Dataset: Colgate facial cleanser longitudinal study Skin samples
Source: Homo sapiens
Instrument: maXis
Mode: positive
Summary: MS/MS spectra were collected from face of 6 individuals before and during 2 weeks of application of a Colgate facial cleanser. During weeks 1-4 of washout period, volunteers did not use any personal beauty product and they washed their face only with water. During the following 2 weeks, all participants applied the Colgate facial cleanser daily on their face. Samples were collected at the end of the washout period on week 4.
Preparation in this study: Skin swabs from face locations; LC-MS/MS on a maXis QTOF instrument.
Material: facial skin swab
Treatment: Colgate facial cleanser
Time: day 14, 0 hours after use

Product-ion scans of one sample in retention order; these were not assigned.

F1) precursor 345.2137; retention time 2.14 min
large: m/z 345.217, 343.210, 328.231, 328.201, 327.209, 327.188, 326.142, 299.054, 273.062, 247.231, 230.118, 229.113, 228.137, 227.183, 215.139, 215.104, 214.119, 209.094, 203.094, 201.138, 197.093, 187.107, 185.137, 185.084, 176.096, 175.103, 173.063, 167.096, 162.075, 157.107, 152.069, 138.094, 133.087, 132.100, 127.085, 111.080

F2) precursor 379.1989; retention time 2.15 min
large: m/z 379.201, 361.184, 355.186, 353.093, 351.176, 338.161, 331.986, 324.685, 321.182, 321.152, 318.228, 313.082, 306.111, 288.141, 286.123, 285.174, 283.175, 267.119, 267.080, 264.143, 263.143, 261.117, 260.869, 252.101, 249.128, 242.182, 208.109, 198.029, 185.103, 166.054, 129.104, 127.086, 84.049
small: m/z 355.222, 334.190

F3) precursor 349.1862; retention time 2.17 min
large: m/z 349.186, 185.082
small: m/z 347.224, 347.193, 341.132, 331.154, 327.166, 307.158, 296.201, 294.127, 285.159, 254.156, 237.105, 229.081, 220.107, 203.060, 201.119, 186.081, 185.136, 183.072, 175.114, 174.084, 173.127, 171.108, 159.087, 156.061, 125.062, 106.050

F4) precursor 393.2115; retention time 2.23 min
large: m/z 393.213, 391.203, 213.113, 201.011, 167.078, 136.078
small: m/z 377.083, 355.195, 347.181, 335.095, 326.146, 303.186, 297.174, 297.127, 279.129, 277.060, 266.125, 261.165, 256.169, 245.119, 234.164, 220.084, 216.114, 208.139, 206.095, 201.123, 189.130, 182.075, 180.089, 178.061, 159.122, 156.133, 150.056, 149.024, 143.124, 130.104

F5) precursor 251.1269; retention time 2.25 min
large: m/z 251.129, 230.044, 223.097, 217.123, 216.127, 207.097, 207.051, 191.103, 187.027, 110.063
small: m/z 241.805, 241.211, 235.112, 162.069, 149.059

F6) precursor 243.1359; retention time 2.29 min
large: m/z 243.135, 225.123, 201.202, 198.143, 197.128, 150.130, 132.102
small: m/z 240.144, 228.151, 209.113, 185.080, 183.061, 167.111, 166.089, 125.115, 86.098, 85.099

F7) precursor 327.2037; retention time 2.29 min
large: m/z 327.199, 309.206, 169.135, 133.086, 89.063
small: m/z 325.282, 325.135, 323.047, 311.174, 309.141, 307.125, 277.124, 265.164, 247.229, 239.150, 223.145, 221.135, 213.154, 213.117, 211.150, 198.139, 197.124, 185.171, 183.181, 183.149, 183.117, 183.100, 178.125, 177.114, 136.077, 134.088, 116.067, 110.074, 108.072, 84.080, 76.042

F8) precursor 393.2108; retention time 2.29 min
large: m/z 393.213, 249.158, 206.106, 166.087, 116.073
small: m/z 390.187, 374.184, 369.143, 355.174, 353.142, 352.242, 335.162, 329.172, 303.189, 295.161, 278.107, 277.154, 267.157, 262.148, 252.125, 243.146, 236.095, 231.129, 228.159, 228.040, 211.146, 209.079, 201.130, 185.169, 181.082, 163.037, 149.034, 148.054, 86.101

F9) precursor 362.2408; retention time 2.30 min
large: m/z 362.244
small: m/z 360.200, 342.185, 340.122, 314.218, 306.158, 305.159, 300.075, 287.075, 275.223, 261.142, 258.142, 240.147, 229.129, 225.103, 218.122, 215.141, 212.104, 212.069, 211.156, 208.073, 197.131, 196.095, 187.134, 186.114, 177.090, 176.102, 173.127, 171.115, 160.093, 159.081, 150.065, 143.088, 133.104, 133.066, 84.047

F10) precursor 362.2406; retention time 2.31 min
large: m/z 362.240
small: m/z 360.251, 360.205, 355.068, 350.975, 347.193, 343.183, 342.201, 319.246, 305.150, 292.125, 291.195, 288.156, 287.146, 286.150, 283.090, 275.144, 271.144, 253.068, 251.108, 248.110, 236.079, 231.166, 230.122, 229.116, 191.072, 186.124, 185.166, 171.116, 166.052, 165.147, 159.075, 152.081, 150.060, 143.111, 84.045

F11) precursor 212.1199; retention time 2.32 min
large: m/z 212.119, 170.063, 162.002, 153.094, 135.076, 110.071, 98.098
small: m/z 198.154, 195.115, 195.091, 190.958, 170.959, 170.110, 94.063, 93.070

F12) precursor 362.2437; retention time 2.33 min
large: m/z 362.244
small: m/z 360.233, 343.238, 318.221, 318.144, 309.199, 305.168, 303.078, 276.103, 269.020, 263.136, 261.161, 261.143, 247.193, 245.124, 243.131, 230.115, 229.120, 226.059, 225.033, 217.125, 207.072, 206.054, 202.141, 197.052, 195.106, 191.152, 185.177, 177.056, 176.116, 170.057, 163.077, 158.118, 130.106, 127.040, 110.077

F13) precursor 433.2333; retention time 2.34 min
large: m/z 433.232, 415.258, 415.218, 398.223, 375.178, 373.253, 353.198, 344.074, 310.087, 303.086, 302.136, 300.176, 299.056, 285.141, 284.125, 257.144, 256.129, 247.136, 240.109, 231.170, 230.083, 213.159, 213.070, 209.102, 205.092, 203.137, 203.072, 193.153, 187.077, 177.113, 176.077, 170.043, 159.114, 152.079, 148.058, 129.070

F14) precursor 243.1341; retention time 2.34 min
large: m/z 243.136, 197.133, 132.103, 86.098
small: m/z 237.122, 237.048, 233.830, 225.119, 208.997, 207.143, 187.099, 183.108, 167.114, 154.083, 152.111, 112.079, 107.089, 99.047, 84.048

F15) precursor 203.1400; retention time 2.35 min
large: m/z 203.137, 187.104, 185.095, 185.081, 184.076, 156.083, 154.058, 120.082, 115.132
small: m/z 164.031, 159.003, 129.097

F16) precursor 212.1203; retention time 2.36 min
large: m/z 212.118, 195.087, 94.067
small: m/z 195.144, 185.163, 133.107, 130.056, 127.038, 120.084, 110.111

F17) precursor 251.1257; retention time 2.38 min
large: m/z 245.974, 235.096, 157.104, 146.063, 131.061, 120.079, 85.084

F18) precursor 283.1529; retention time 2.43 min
large: m/z 281.187, 281.132, 269.118, 266.142, 265.257, 265.135, 261.247, 257.246, 253.155, 245.135, 243.229, 237.127, 235.205, 231.097, 225.225, 225.154, 221.133, 205.088, 203.111, 199.165, 182.084, 177.108, 147.121, 137.061, 129.100, 125.098, 121.088, 102.052, 97.102, 81.067

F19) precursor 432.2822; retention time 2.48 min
large: m/z 432.284, 430.188, 417.245, 415.248, 414.224, 403.199, 398.205, 314.191, 304.199, 303.193, 301.168, 291.196, 283.179, 249.122, 233.042, 228.167, 228.132, 223.125, 204.113, 201.119, 199.079, 186.169, 182.103, 179.047, 158.098, 141.109, 133.089, 133.053, 132.104, 120.064, 118.105, 115.090, 114.077, 106.050, 89.058
small: m/z 234.083

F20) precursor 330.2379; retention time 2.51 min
large: m/z 315.179, 313.173, 311.188, 275.164, 270.315, 270.143, 269.143, 251.109, 251.004, 243.094, 239.128, 226.191, 221.081, 218.157, 217.157, 216.979, 212.122, 207.177, 201.121, 199.144, 197.101, 181.137, 181.083, 173.126, 173.061, 172.150, 171.147, 163.073, 156.077, 155.109, 101.021, 95.056
small: m/z 277.132, 271.166, 215.019, 213.238

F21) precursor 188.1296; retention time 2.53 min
large: m/z 188.130, 181.946, 171.126, 170.122, 163.944, 153.095, 124.120, 116.925
small: m/z 142.092

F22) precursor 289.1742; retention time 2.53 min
large: m/z 287.137, 272.160, 271.166, 270.192, 255.231, 246.173, 237.116, 230.094, 216.104, 197.128, 195.101, 187.145, 186.114, 175.108, 173.143, 137.095
small: m/z 279.177, 278.087, 263.158, 234.121, 231.128, 229.146, 226.104, 174.077, 165.008, 119.085

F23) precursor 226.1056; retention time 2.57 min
large: m/z 226.108, 209.154, 189.043, 157.124, 106.078, 101.062
small: m/z 191.179, 95.084

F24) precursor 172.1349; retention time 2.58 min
large: m/z 172.132, 155.087, 154.122, 150.016
small: m/z 143.957, 142.121, 130.008, 112.072, 100.123

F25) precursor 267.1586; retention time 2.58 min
large: m/z 267.155, 249.111
small: m/z 265.145, 250.178, 249.188, 249.154, 246.979, 231.134, 231.027, 219.100, 209.121, 208.096, 198.069, 192.096, 189.131, 189.091, 187.115, 179.099, 157.087, 151.107, 136.077, 131.087, 120.084

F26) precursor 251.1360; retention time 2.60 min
large: m/z 251.136, 239.155, 233.116, 225.180, 192.110, 191.105, 191.073, 167.154, 134.042, 121.036, 113.083, 109.107
small: m/z 249.121, 243.100, 208.867, 208.157, 207.107, 192.156, 156.080

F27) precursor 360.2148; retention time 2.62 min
large: m/z 360.211, 358.268, 341.220, 326.167, 320.149, 276.161, 264.143, 247.131, 246.147, 245.139, 245.107, 244.104, 229.121, 228.133, 217.130, 216.120, 215.165, 213.161, 213.127, 207.094, 207.021, 202.091, 201.123, 200.145, 199.070, 197.126, 183.112, 177.107, 173.051, 170.066, 163.074, 156.099, 144.087, 133.107, 132.096, 93.072

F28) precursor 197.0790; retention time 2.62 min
large: m/z 197.081, 155.071, 97.066

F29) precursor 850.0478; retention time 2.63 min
large: m/z 850.046, 809.006, 808.001, 563.970, 431.955
small: m/z 842.764, 832.231, 695.973, 678.017, 675.993, 670.616, 655.985, 583.977, 545.291, 544.979, 543.964, 527.165, 451.948, 359.943, 350.168, 348.144, 339.929, 320.907, 299.196, 292.093, 277.094, 271.930, 245.939, 235.942, 233.979, 216.963, 213.084, 190.121, 183.154, 176.000, 171.003

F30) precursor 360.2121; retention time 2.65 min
large: m/z 358.235, 344.200, 341.124, 285.116, 247.127, 230.134, 229.118, 213.163, 212.012, 201.125, 183.111, 171.113, 155.123, 116.072
small: m/z 340.192, 331.168, 325.174, 321.668, 317.093, 313.136, 262.130, 251.171, 249.067, 248.127, 245.184, 231.164, 221.150, 217.142, 214.127, 211.115, 203.121, 200.145, 198.167, 181.049, 137.081, 137.058

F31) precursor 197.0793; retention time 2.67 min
large: m/z 197.082, 183.027, 180.042, 179.105, 137.061

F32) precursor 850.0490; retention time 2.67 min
large: m/z 850.049, 808.994, 808.005
small: m/z 691.319, 675.973, 655.979, 605.208, 564.950, 563.969, 563.222, 529.180, 523.959, 515.970, 504.007, 474.923, 472.962, 451.984, 411.940, 359.883, 357.952, 354.994, 329.219, 320.921, 317.188, 299.933, 291.943, 249.116, 248.917, 231.084, 228.905, 228.000, 227.931, 185.057, 180.073, 177.987, 175.997

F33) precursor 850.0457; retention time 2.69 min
large: m/z 850.048, 809.002, 808.005, 675.971
small: m/z 847.506, 809.991, 708.278, 695.987, 693.992, 676.981, 655.960, 605.224, 590.221, 583.954, 563.961, 543.962, 541.171, 431.954, 419.177, 401.235, 393.209, 391.931, 388.988, 383.942, 359.947, 358.202, 351.990, 328.971, 321.100, 276.969, 256.969, 236.961, 227.065, 216.955, 212.917, 155.079

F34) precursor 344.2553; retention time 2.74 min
large: m/z 344.252, 342.230, 325.091, 282.145, 267.189, 267.119, 267.099, 260.092, 245.193, 231.171, 230.170, 229.165, 229.151, 228.181, 228.062, 227.198, 227.170, 223.109, 215.151, 214.158, 214.070, 213.160, 211.142, 200.060, 185.163, 184.098, 181.047, 173.097, 173.079, 167.108, 86.097
small: m/z 328.229, 315.138, 229.120, 199.176, 167.031

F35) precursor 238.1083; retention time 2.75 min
large: m/z 238.110, 220.105, 193.111, 192.104, 166.085, 120.082
small: m/z 230.135, 219.160, 207.102, 192.033, 176.067, 167.117, 167.096

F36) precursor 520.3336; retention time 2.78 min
large: m/z 520.337, 504.319, 503.309, 453.326, 427.188, 397.240, 358.254, 349.212, 311.179, 282.165, 271.107, 250.916, 247.110, 221.154, 177.114, 133.084, 129.108, 123.123, 112.087
small: m/z 484.216, 444.238, 432.927, 402.238, 393.182, 383.156, 361.177, 352.257, 309.969, 283.080, 258.153, 233.149, 220.101, 212.064, 205.098, 175.098, 104.053

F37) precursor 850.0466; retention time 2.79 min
large: m/z 850.045, 809.012, 808.003, 675.983
small: m/z 830.439, 794.415, 788.011, 696.961, 676.985, 656.288, 655.971, 594.010, 586.836, 563.982, 543.970, 505.137, 451.952, 431.956, 426.207, 411.945, 399.135, 397.171, 396.180, 357.951, 340.931, 339.927, 319.931, 293.068, 267.913, 264.945, 259.266, 255.927, 236.966, 235.979, 213.147, 212.101

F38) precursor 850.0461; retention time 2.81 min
large: m/z 850.046, 809.001, 807.998
small: m/z 848.422, 695.973, 675.973, 655.960, 578.181, 563.968, 554.002, 543.972, 543.942, 535.140, 480.232, 467.212, 461.165, 451.945, 449.980, 434.975, 432.953, 432.199, 431.217, 429.947, 366.185, 339.947, 317.935, 300.050, 268.093, 259.152, 248.918, 245.942, 227.100, 185.950, 175.993, 173.992, 110.067

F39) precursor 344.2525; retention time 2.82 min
large: m/z 344.255, 342.237, 328.174, 325.201, 324.221, 300.186, 297.116, 284.153, 272.116, 269.159, 265.153, 247.159, 240.158, 231.169, 229.149, 213.167, 204.052, 199.179, 199.064, 198.129, 186.167, 185.095, 184.100, 181.052, 175.087, 160.134, 155.076, 132.101, 115.035, 109.028, 108.056, 81.032
small: m/z 295.195, 280.193, 185.158, 184.121

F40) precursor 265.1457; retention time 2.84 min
large: m/z 249.111, 194.116, 187.076, 120.083
small: m/z 263.135, 254.906, 248.241, 247.237, 246.162, 232.129, 231.140, 219.102, 213.161, 204.079, 203.062, 191.109, 177.087, 166.087, 147.082, 137.089, 123.078, 95.085
